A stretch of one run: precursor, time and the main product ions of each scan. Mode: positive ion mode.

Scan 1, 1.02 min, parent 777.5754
175.138;0.32|185.039;0.28|237.052;0.28|237.221;0.31|313.274;0.28|408.246;0.28|495.294;0.54|497.294;0.35|501.412;0.28|504.863;0.33|523.320;1.00|565.689;0.28|685.998;0.29|775.527;0.65

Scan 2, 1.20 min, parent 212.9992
97.995;0.33|107.000;0.21|116.004;0.17|135.051;0.06|136.955;0.06|137.001;1.00|138.000;0.07|146.006;0.67|147.005;0.08|176.008;0.38|177.007;0.07

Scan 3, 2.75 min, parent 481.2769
239.122;0.74|276.133;0.75|283.158;0.84|291.120;0.85|329.034;0.74|345.043;0.82|360.053;0.79|362.109;1.00|372.852;0.79|382.136;0.80|422.233;0.74|448.216;0.88|461.287;0.79|479.242;0.98

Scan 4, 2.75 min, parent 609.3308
164.984;1.00|275.063;0.72|302.028;0.77|303.136;0.77|303.996;0.75|330.110;0.69|340.070;0.98|353.201;0.72|379.378;0.70|398.153;0.78|489.216;0.84|504.323;0.86|567.874;0.98|573.527;0.98

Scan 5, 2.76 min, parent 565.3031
114.954;0.42|145.101;0.41|177.115;0.47|193.057;0.47|208.088;0.43|216.089;0.50|228.064;0.44|283.175;0.44|315.084;0.47|377.018;0.43|391.167;0.41|427.011;0.43|481.128;0.49|548.343;1.00

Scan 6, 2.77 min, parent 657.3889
166.082;0.19|174.073;0.19|257.966;0.23|260.947;0.21|273.092;0.19|344.152;0.20|435.529;0.20|437.146;0.22|524.220;0.21|573.636;0.22|579.112;0.24|653.344;0.55|654.339;1.00|655.341;0.44

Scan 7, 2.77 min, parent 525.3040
97.005;0.49|179.065;0.49|211.067;0.59|211.968;0.53|272.136;0.49|312.986;0.50|316.188;0.50|321.839;0.48|332.116;0.50|341.076;0.48|458.283;0.48|491.851;0.48|523.269;1.00|523.327;0.46

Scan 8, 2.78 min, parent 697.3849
190.914;1.00|205.050;0.92|302.084;0.83|311.063;0.89|319.114;0.87|361.163;0.77|362.162;0.77|383.175;0.92|402.174;0.87|407.162;0.96|453.172;0.89|471.188;0.81|495.118;0.85|532.665;0.87

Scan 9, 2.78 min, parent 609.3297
105.069;0.68|125.101;0.77|175.096;0.65|209.115;0.72|266.171;0.64|288.062;0.92|350.155;0.79|384.142;0.67|488.709;0.69|517.195;0.64|578.480;1.00|606.168;0.68|607.271;0.65|607.791;0.75

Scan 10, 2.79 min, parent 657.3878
239.128;0.20|426.111;0.24|446.113;0.20|551.032;0.22|556.587;0.26|567.272;0.21|600.342;0.20|616.625;0.21|616.674;0.20|633.131;0.21|653.333;0.26|654.335;0.44|655.347;1.00|655.857;1.00

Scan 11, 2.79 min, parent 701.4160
169.094;0.28|228.130;0.51|285.127;0.27|362.128;0.28|363.207;0.27|404.084;0.31|436.152;0.28|437.129;0.29|597.181;0.31|641.239;0.27|698.360;0.56|699.372;1.00|699.870;0.75|699.904;0.67

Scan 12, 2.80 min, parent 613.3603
177.112;0.48|206.034;0.42|208.099;0.55|211.098;0.41|259.063;0.41|259.111;0.43|273.161;0.48|425.127;0.43|493.039;0.44|601.352;0.42|607.742;0.50|610.306;0.46|611.323;1.00|611.831;0.87

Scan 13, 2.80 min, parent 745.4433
134.089;0.22|169.884;0.60|179.111;0.23|238.148;0.22|267.117;0.23|295.117;0.20|311.218;0.22|454.062;0.20|531.196;0.21|717.443;0.21|741.380;0.81|742.392;0.96|743.397;1.00|743.918;0.45

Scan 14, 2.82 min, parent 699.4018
155.882;0.48|177.111;0.53|305.083;0.48|391.179;0.76|410.208;0.69|453.219;0.61|525.118;0.51|565.222;0.52|607.218;0.71|633.837;0.69|677.244;0.56|688.885;0.56|696.369;0.54|697.355;1.00

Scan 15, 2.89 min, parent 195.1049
105.068;0.20|110.036;0.17|111.078;0.13|125.095;0.16|133.099;0.44|134.976;0.30|135.115;0.52|139.108;0.22|154.024;0.14|154.987;0.15|161.094;0.47|179.106;1.00|193.081;0.18|193.157;0.23

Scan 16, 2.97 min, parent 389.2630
125.137;0.71|141.054;0.72|144.091;0.74|158.067;0.75|167.089;0.75|205.129;0.89|230.106;0.80|244.121;0.92|311.102;0.96|313.054;0.76|313.121;1.00|334.169;0.78|387.069;0.72|387.229;0.82

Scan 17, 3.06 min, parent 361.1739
122.066;0.23|159.077;0.25|177.088;0.65|207.095;1.00|221.074;0.24|283.150;0.63|293.089;0.24|303.117;0.23|315.194;0.23|325.180;0.32|341.177;0.33|359.164;0.36|359.201;0.82|359.286;0.28

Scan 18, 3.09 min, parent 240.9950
116.973;0.12|119.087;0.09|134.976;0.10|162.972;1.00|180.984;0.25|182.988;0.11|195.114;0.11|196.094;0.12|199.131;0.13|200.043;0.11|208.185;0.13|219.039;0.10|239.124;0.18|239.205;0.10

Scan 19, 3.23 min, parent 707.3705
200.082;0.22|286.207;0.22|347.099;0.29|363.089;0.23|380.092;0.22|405.268;0.24|421.136;0.26|493.151;0.87|494.158;0.49|553.192;0.23|577.206;1.00|645.165;0.25|689.334;0.26|703.376;0.25

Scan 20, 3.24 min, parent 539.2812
172.998;0.17|227.103;0.18|263.195;0.16|275.069;0.19|331.100;1.00|332.315;0.18|343.145;0.18|359.135;0.24|397.216;0.17|414.188;0.23|415.155;0.45|455.189;0.62|525.265;0.56|536.241;0.20

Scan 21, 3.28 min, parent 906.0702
128.040;0.24|323.987;0.21|324.998;0.15|329.087;0.56|331.086;0.17|338.007;0.27|339.015;0.60|340.013;0.20|474.909;0.20|524.047;0.30|575.966;0.27|576.956;0.28|577.956;0.65|904.045;1.00

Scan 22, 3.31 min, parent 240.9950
109.100;0.07|133.098;0.08|137.025;0.07|140.044;0.07|157.012;0.07|162.973;0.56|171.035;0.07|180.984;0.19|181.121;0.12|181.989;0.07|203.054;0.08|203.103;1.00|212.045;0.07|221.114;0.07

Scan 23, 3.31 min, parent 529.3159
134.980;0.17|164.024;0.16|201.941;0.16|226.111;0.18|241.142;0.16|262.096;0.17|269.129;0.17|299.099;0.16|319.117;0.16|349.240;0.19|367.243;0.26|378.150;0.18|466.938;0.17|527.284;1.00

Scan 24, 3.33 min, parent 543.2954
203.050;0.17|259.077;0.19|275.070;0.19|318.094;0.22|331.099;0.85|333.107;0.16|373.190;0.19|374.151;0.35|406.148;0.23|415.156;1.00|443.191;0.39|455.189;0.21|500.286;0.22|525.264;0.29

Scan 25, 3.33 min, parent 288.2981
105.073;0.57|120.101;0.59|133.107;0.62|135.080;0.91|140.110;0.58|142.160;0.59|167.146;0.59|173.140;0.61|205.053;0.54|209.113;1.00|210.948;0.54|245.133;0.64|248.023;0.57|268.201;0.60

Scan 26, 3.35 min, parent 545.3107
184.032;0.19|185.043;0.27|275.075;0.24|331.099;0.69|332.101;0.22|374.153;0.25|403.154;0.22|443.190;0.52|444.193;0.24|455.195;0.24|525.269;0.25|527.275;0.21|543.274;1.00|543.330;0.23

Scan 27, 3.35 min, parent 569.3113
185.042;0.31|345.123;0.33|373.134;0.26|402.184;0.31|441.203;0.34|442.220;0.50|443.179;0.37|444.186;0.44|483.215;0.40|523.017;0.28|523.249;1.00|524.246;0.30|551.288;0.27|567.266;0.43

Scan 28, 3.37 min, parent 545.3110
185.038;0.15|201.035;0.12|275.072;0.15|331.099;0.83|345.117;0.14|374.154;0.16|401.162;0.12|415.160;0.17|443.187;1.00|444.193;0.18|455.185;0.12|522.463;0.10|527.278;0.21|543.277;0.28

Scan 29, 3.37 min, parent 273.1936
145.104;0.09|146.071;0.13|161.095;0.08|175.108;0.09|183.115;0.10|194.991;0.12|203.107;0.16|213.160;0.09|214.170;0.08|217.120;0.10|231.172;0.35|255.175;0.07|264.132;0.13|271.186;1.00

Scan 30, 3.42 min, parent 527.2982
130.996;0.60|147.080;0.58|163.113;0.68|171.069;0.59|215.043;0.60|229.144;1.00|277.159;0.59|281.116;0.59|283.123;0.66|283.157;0.66|409.269;0.61|416.654;0.62|432.523;0.69|434.288;0.60

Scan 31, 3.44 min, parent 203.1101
104.019;0.24|109.101;0.22|116.006;0.24|116.970;0.20|119.033;0.25|126.953;0.20|127.115;0.23|159.114;0.22|162.972;1.00|163.065;0.22|164.069;0.34|180.979;0.30|198.955;0.22|201.111;0.53

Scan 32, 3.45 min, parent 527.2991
133.063;0.44|138.134;0.44|143.003;0.45|147.032;0.47|163.120;0.50|165.025;0.49|215.070;0.42|225.059;0.42|273.142;0.42|321.925;0.45|351.249;1.00|365.227;0.63|383.190;0.51|525.259;0.46

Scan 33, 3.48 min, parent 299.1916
134.066;0.79|143.082;0.72|162.970;0.74|196.043;0.72|210.113;1.00|217.161;0.74|233.053;0.81|245.151;0.84|249.142;0.88|251.192;0.84|261.136;0.75|272.123;0.78|277.093;0.75|283.181;0.77

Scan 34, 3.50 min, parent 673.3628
146.061;0.53|149.129;0.83|159.142;0.52|167.081;0.52|171.120;0.52|189.043;0.62|315.049;0.58|349.213;0.55|365.111;0.76|369.038;0.53|409.104;0.54|511.290;1.00|512.297;0.57|671.308;0.53

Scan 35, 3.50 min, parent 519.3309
95.084;0.77|151.006;0.77|179.004;0.84|259.070;0.86|272.126;0.79|282.051;0.81|304.017;0.89|420.983;0.86|425.212;0.89|428.266;0.77|458.292;0.86|516.765;0.82|517.237;0.90|517.312;1.00

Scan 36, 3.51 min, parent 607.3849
99.034;0.35|109.064;0.30|213.124;0.32|236.055;0.32|272.120;0.29|293.052;0.59|299.192;0.30|307.150;0.62|318.183;0.29|351.181;0.32|352.154;0.37|362.162;0.30|543.273;0.36|561.258;1.00

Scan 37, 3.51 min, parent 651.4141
135.094;0.35|147.116;0.37|217.193;0.38|235.204;0.55|293.136;0.22|306.245;0.22|309.239;0.27|315.049;0.22|327.249;1.00|328.253;0.32|359.154;0.24|411.030;0.23|429.235;0.24|611.088;0.22

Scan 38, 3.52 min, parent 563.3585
187.062;0.51|189.167;0.52|201.052;0.55|209.053;0.55|239.966;0.61|252.159;0.60|261.217;0.52|307.169;0.55|430.167;0.55|525.720;0.54|531.206;0.69|543.329;0.63|560.332;0.89|561.265;1.00

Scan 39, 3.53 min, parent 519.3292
154.987;0.93|155.140;0.65|165.122;0.61|197.020;0.62|197.095;0.62|210.065;0.68|221.008;0.73|242.030;0.71|249.981;1.00|301.185;0.66|325.233;0.94|339.243;0.87|356.135;0.65|517.326;0.99

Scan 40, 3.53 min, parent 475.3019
162.062;0.56|167.071;0.58|174.975;0.69|189.953;0.54|230.154;0.67|241.136;0.60|259.134;0.68|299.144;0.56|300.019;0.57|355.163;0.58|358.099;0.54|413.014;0.63|415.245;1.00|469.186;0.56

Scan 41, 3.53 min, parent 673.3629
156.945;0.29|161.056;0.27|203.103;0.24|217.150;0.24|251.023;0.25|292.034;0.25|359.176;0.26|375.223;0.27|428.036;0.29|511.289;1.00|512.281;0.56|572.113;0.30|583.249;0.28|671.308;0.28

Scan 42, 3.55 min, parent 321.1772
129.036;0.08|134.980;0.09|147.088;0.09|162.973;1.00|166.963;0.11|180.100;0.08|180.982;0.38|202.094;0.08|213.078;0.10|240.988;0.61|245.077;0.68|246.078;0.19|272.127;0.14|285.134;0.09

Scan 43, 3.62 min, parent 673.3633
174.033;0.11|174.138;0.09|191.041;0.10|279.210;0.09|332.044;0.12|345.156;0.20|347.100;0.13|511.285;1.00|512.291;0.37|513.272;0.09|639.859;0.10|670.334;0.21|670.846;0.12|671.343;0.14

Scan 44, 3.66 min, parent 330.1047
146.003;0.19|147.117;0.19|183.120;0.20|191.170;0.20|202.074;0.24|253.113;0.19|254.008;0.22|255.135;0.20|260.179;0.20|285.131;0.20|285.159;0.41|286.160;0.24|299.160;0.27|301.175;1.00

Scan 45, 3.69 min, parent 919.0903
241.042;0.08|290.099;0.11|352.075;1.00|353.077;0.39|531.939;0.08|587.973;0.42|588.977;0.12|589.971;0.75|590.974;0.28|591.966;0.45|592.964;0.15|677.990;0.15|790.001;0.26|917.057;0.35

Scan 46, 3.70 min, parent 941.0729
189.985;0.22|207.098;0.12|232.002;0.19|318.028;0.18|340.069;0.52|341.074;0.18|343.060;0.16|357.030;0.37|374.056;1.00|375.056;0.32|376.052;0.19|578.298;0.13|607.920;0.15|939.034;0.16

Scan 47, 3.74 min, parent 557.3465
179.143;0.47|185.040;0.45|303.143;0.47|315.219;0.47|417.169;0.61|449.538;0.72|467.953;0.51|469.009;0.61|474.234;0.49|496.989;0.48|520.981;0.53|528.507;0.54|551.051;0.47|555.308;1.00

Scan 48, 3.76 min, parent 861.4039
165.025;0.19|211.081;0.22|277.162;0.21|295.151;0.27|373.071;0.28|383.177;0.31|439.244;1.00|446.115;0.37|529.169;0.25|707.310;0.27|789.442;0.20|813.249;0.22|843.363;0.25|845.359;0.23

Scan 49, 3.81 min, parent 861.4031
383.183;1.00|405.253;0.37|439.243;0.62|439.299;0.37|440.248;0.64|445.118;0.61|447.118;0.90|531.171;0.46|685.391;0.45|686.402;0.50|819.388;0.38|840.413;0.36|849.298;0.40|859.354;0.45

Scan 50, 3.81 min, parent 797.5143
123.139;0.43|129.085;0.43|164.113;0.43|179.073;0.45|228.112;0.49|243.161;0.48|286.140;0.45|309.223;0.50|391.222;0.48|437.198;0.85|451.230;0.43|465.898;0.45|468.948;1.00|795.423;0.46

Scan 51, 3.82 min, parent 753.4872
173.130;0.73|176.071;0.73|177.124;0.71|285.968;0.79|337.272;1.00|362.719;0.82|390.066;0.84|411.216;0.71|421.007;0.85|431.269;0.79|437.184;0.71|530.243;0.73|558.262;0.77|576.854;0.85

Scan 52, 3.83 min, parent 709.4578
163.062;0.45|173.095;0.45|207.098;0.87|242.145;0.40|257.183;0.44|275.072;0.42|359.194;0.41|433.276;0.42|437.187;1.00|438.192;0.73|457.214;0.42|482.272;0.45|699.377;0.48|706.732;0.41

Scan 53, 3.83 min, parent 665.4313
162.849;0.93|185.134;0.78|212.991;0.95|253.057;1.00|253.140;0.98|291.154;0.78|361.144;0.86|393.130;0.78|441.751;0.88|475.821;0.81|517.172;0.81|631.479;0.76|662.375;0.91|663.061;0.98

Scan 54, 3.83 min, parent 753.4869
58.084;0.45|170.029;0.38|203.054;0.45|297.178;0.46|334.995;0.38|338.274;0.41|362.261;0.38|416.178;0.42|437.195;1.00|525.291;0.40|665.418;0.40|675.753;0.41|735.352;0.45|751.571;0.40

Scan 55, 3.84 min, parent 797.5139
100.079;0.69|185.153;0.57|201.128;0.61|212.100;0.59|251.089;0.64|293.055;0.60|337.195;0.75|437.189;1.00|439.187;0.65|459.920;0.64|469.517;0.57|490.264;0.63|581.701;0.64|607.286;0.60

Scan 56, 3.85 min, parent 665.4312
333.224;0.55|507.278;1.00|508.286;0.59

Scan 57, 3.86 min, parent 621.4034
109.099;0.43|188.160;0.43|199.989;0.37|212.036;0.39|298.119;0.41|368.083;0.37|439.191;0.42|440.689;0.37|463.253;1.00|466.070;0.39|509.264;0.40|550.254;0.40|571.731;0.44|619.326;0.51

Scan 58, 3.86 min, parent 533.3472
141.130;0.35|150.950;0.26|163.116;0.31|181.157;0.30|225.101;0.26|299.161;0.29|310.229;0.35|314.075;0.31|353.263;0.97|358.159;0.29|375.198;1.00|376.197;0.39|482.574;0.35|531.282;0.32

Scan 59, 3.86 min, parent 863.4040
287.050;0.23|347.219;0.21|348.214;0.22|445.123;0.22|447.114;0.51|453.157;0.26|530.170;0.23|537.259;0.24|709.323;0.26|781.453;0.29|798.492;0.22|845.356;0.37|860.510;0.22|861.378;1.00

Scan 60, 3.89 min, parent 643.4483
167.032;0.06|185.153;1.00|186.157;0.20|194.056;0.06|223.151;0.06|229.172;0.06|232.024;0.06|234.989;0.06|265.112;0.07|317.235;0.13|525.063;0.06|573.333;0.11|577.352;0.09|632.991;0.06

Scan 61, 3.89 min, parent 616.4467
133.089;0.16|174.096;0.10|177.112;0.15|182.119;0.10|185.152;1.00|186.161;0.14|253.067;0.10|275.313;0.10|310.116;0.10|314.350;0.10|332.233;0.10|533.315;0.10|599.397;0.13|600.394;0.17

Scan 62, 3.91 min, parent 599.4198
116.137;0.06|133.083;0.18|136.974;0.07|178.114;0.07|185.152;1.00|186.157;0.17|206.054;0.09|269.033;0.07|273.208;0.07|301.223;0.08|317.230;0.08|533.056;0.07|533.327;0.12|597.345;0.08

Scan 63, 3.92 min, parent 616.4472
177.105;0.35|185.154;1.00|193.153;0.37|257.954;0.35|277.086;0.35|283.172;0.40|305.139;0.41|371.217;0.38|391.112;0.36|450.068;0.41|509.588;0.38|597.279;0.38|598.091;0.42|600.403;0.49

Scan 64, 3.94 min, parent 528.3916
154.062;0.14|181.130;0.15|185.152;1.00|201.094;0.17|285.247;0.22|291.222;0.15|367.129;0.18|375.127;0.15|431.179;0.16|487.712;0.17|513.355;0.15|525.303;0.19|526.282;0.16|526.328;0.16

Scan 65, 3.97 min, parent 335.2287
135.084;0.46|147.030;0.48|179.965;0.56|233.115;0.46|257.979;0.65|259.129;0.45|266.162;0.46|286.141;1.00|291.198;0.48|292.169;0.53|315.131;0.52|315.185;0.72|316.193;0.59|333.203;0.97

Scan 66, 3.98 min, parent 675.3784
111.067;0.32|165.132;0.33|212.028;0.27|265.140;0.31|283.152;0.31|291.168;0.27|346.145;0.32|353.256;0.27|409.177;0.29|513.302;1.00|514.307;0.42|575.244;0.28|637.390;0.28|673.334;0.54

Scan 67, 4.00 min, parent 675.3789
176.037;0.17|230.151;0.18|313.106;0.18|329.189;0.16|345.169;0.17|347.092;0.17|431.207;0.15|449.053;0.16|493.271;0.16|506.148;0.17|513.305;1.00|514.304;0.61|584.363;0.17|616.872;0.17

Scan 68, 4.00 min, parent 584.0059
186.956;0.68|198.937;0.83|200.935;1.00|215.964;0.47|239.017;0.47|241.961;0.75|251.981;0.51|257.956;0.66|464.943;0.67|466.942;0.68|494.934;0.50|565.987;0.73|567.985;0.60|581.989;0.86

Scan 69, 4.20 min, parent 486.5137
123.114;0.16|217.190;0.51|217.963;0.18|218.197;0.18|223.987;0.13|235.203;1.00|237.976;0.15|247.219;0.13|247.723;0.13|327.253;0.14|385.981;0.32|391.994;0.13|466.925;0.13|477.886;0.13

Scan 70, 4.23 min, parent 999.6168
511.287;1.00|512.289;0.25|513.293;0.10

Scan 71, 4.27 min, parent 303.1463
110.011;0.10|130.998;0.15|135.124;0.10|142.075;0.12|227.043;0.11|229.009;0.11|233.159;0.12|252.109;0.11|255.126;0.14|264.127;1.00|265.133;0.19|269.160;0.11|295.168;0.11|301.131;0.16

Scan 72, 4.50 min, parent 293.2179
107.086;0.34|124.046;0.35|135.047;0.35|143.111;0.39|145.105;0.35|160.135;0.93|209.062;0.44|219.101;0.37|221.192;0.35|229.115;0.35|253.121;0.35|275.193;1.00|291.160;0.55|291.192;0.85

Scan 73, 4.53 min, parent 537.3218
172.125;0.50|265.136;0.45|282.154;0.49|364.898;0.44|367.373;0.60|407.234;0.44|422.997;0.43|480.486;0.42|488.274;0.46|528.512;0.74|534.298;0.44|534.627;0.50|534.959;0.70|535.285;1.00

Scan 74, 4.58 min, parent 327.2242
116.015;0.43|135.047;0.75|149.134;0.50|161.136;0.52|230.118;0.44|235.204;1.00|239.101;0.46|245.151;0.40|249.137;0.43|257.090;0.50|263.138;0.50|287.144;0.41|305.121;0.46|308.226;0.40

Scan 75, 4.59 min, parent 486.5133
139.082;0.48|146.025;0.45|156.047;1.00|183.983;0.52|213.970;0.45|215.958;0.45|235.981;0.72|247.970;0.48|257.956;0.53|287.051;0.76|330.095;0.63|341.010;0.61|384.990;0.45|455.492;0.68

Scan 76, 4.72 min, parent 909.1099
115.030;0.22|197.072;0.27|200.073;0.23|228.066;0.35|260.040;0.17|287.049;0.24|342.090;1.00|343.090;0.17|387.010;0.49|415.144;0.17|466.942;0.18|514.961;0.18|567.994;0.26|907.074;0.50

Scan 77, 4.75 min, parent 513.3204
121.101;0.20|136.120;0.18|137.099;0.21|147.116;0.33|205.118;0.20|211.109;0.24|261.219;0.55|353.268;1.00|354.272;0.20|371.227;0.19|402.069;0.21|473.994;0.19|479.277;0.23|511.285;0.60

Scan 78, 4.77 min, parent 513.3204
139.113;0.19|149.131;0.25|158.036;0.18|159.116;0.29|221.141;0.20|244.221;0.23|261.220;1.00|262.224;0.19|353.270;0.88|354.273;0.35|429.152;0.20|496.953;0.20|497.309;0.25|511.284;0.54

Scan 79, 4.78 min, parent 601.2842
158.994;0.87|181.125;0.53|195.103;0.67|270.983;0.92|295.216;0.55|317.172;0.93|345.018;0.70|403.184;0.61|409.096;0.53|456.049;0.62|519.492;0.61|537.305;1.00|553.268;0.80|599.232;0.96

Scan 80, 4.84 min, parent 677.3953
144.079;0.91|170.063;0.90|183.956;0.88|245.030;0.84|245.092;0.96|264.994;0.81|285.107;0.81|293.052;0.93|302.883;0.95|331.207;0.91|371.174;0.88|575.162;0.95|618.444;0.88|627.729;1.00

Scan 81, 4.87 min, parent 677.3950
182.122;0.20|225.128;0.21|241.136;0.21|264.961;0.23|305.083;0.25|314.234;0.23|349.790;0.21|515.317;1.00|516.325;0.45|556.742;0.24|578.240;0.21|597.263;0.30|601.248;0.34|604.239;0.35

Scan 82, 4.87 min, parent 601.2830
177.121;0.68|223.010;0.82|225.047;0.68|270.985;0.95|288.995;1.00|291.164;0.68|311.172;0.73|317.176;0.72|331.105;0.78|345.023;0.93|379.673;0.64|514.310;0.73|518.001;0.68|599.727;0.69

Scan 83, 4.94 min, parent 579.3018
133.034;0.04|149.044;0.05|230.989;0.06|243.031;0.05|249.000;0.12|321.207;0.05|341.047;0.07|353.263;1.00|354.268;0.26|356.274;0.06|395.280;0.05|501.060;0.04|513.302;0.05|562.277;0.04

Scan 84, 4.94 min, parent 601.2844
182.969;0.16|228.975;0.15|270.985;1.00|271.988;0.22|274.145;0.17|299.178;0.17|331.206;0.16|345.019;0.32|351.120;0.16|439.799;0.17|474.563;0.16|510.688;0.16|575.324;0.15|581.298;0.15

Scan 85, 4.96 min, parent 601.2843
163.085;0.22|198.963;0.24|266.184;0.20|270.987;1.00|288.990;0.25|318.055;0.21|345.025;0.38|385.172;0.22|416.345;0.21|486.916;0.23|563.249;0.21|598.256;0.31|599.254;0.51|599.337;0.29

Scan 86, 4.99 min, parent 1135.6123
117.130;0.08|199.027;0.10|225.050;0.09|230.997;0.09|336.256;0.09|353.266;1.00|354.274;0.18|446.141;0.09|481.302;0.12|561.264;0.09|579.279;1.00|580.283;0.38|581.284;0.22|971.527;0.10

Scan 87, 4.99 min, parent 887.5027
184.915;0.08|189.090;0.08|248.958;0.09|265.979;0.08|295.185;0.10|310.680;0.09|353.266;0.22|526.039;0.10|530.274;0.09|579.281;0.29|595.247;0.27|601.263;1.00|602.264;0.35|709.378;0.08

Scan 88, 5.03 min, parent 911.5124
199.986;0.10|370.982;0.09|392.194;0.10|457.017;0.09|460.287;0.08|513.299;0.16|595.253;0.09|597.250;0.20|601.264;1.00|602.261;0.50|603.261;0.10|603.348;0.09|710.359;0.09|809.421;0.08

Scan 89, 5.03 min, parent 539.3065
109.101;0.40|111.042;0.45|155.004;0.36|239.235;0.61|275.194;0.35|313.271;0.81|314.275;0.57|325.175;0.39|331.279;0.68|359.194;0.35|430.286;0.52|507.484;0.48|509.997;0.37|537.303;1.00

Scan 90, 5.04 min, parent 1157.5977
230.160;0.08|345.012;0.15|353.271;0.09|473.271;0.10|513.301;0.26|595.238;0.11|596.245;0.13|597.252;0.14|601.262;1.00|602.256;0.27|671.284;0.10|823.386;0.08|891.448;0.08|1109.528;0.08

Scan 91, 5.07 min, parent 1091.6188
239.235;0.14|313.266;0.26|477.310;0.09|513.303;0.27|514.305;0.14|539.290;0.61|540.296;0.13|595.244;0.20|596.247;0.17|599.247;0.17|601.258;1.00|602.265;0.26|603.259;0.11|673.364;0.10

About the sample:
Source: Cyanobacteria
Acquired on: maXis
Preparation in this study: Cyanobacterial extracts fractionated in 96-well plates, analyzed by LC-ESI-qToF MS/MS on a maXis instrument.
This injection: method: LC-ESI-qToF MS/MS, maXis
Dataset: Cyanobacteria
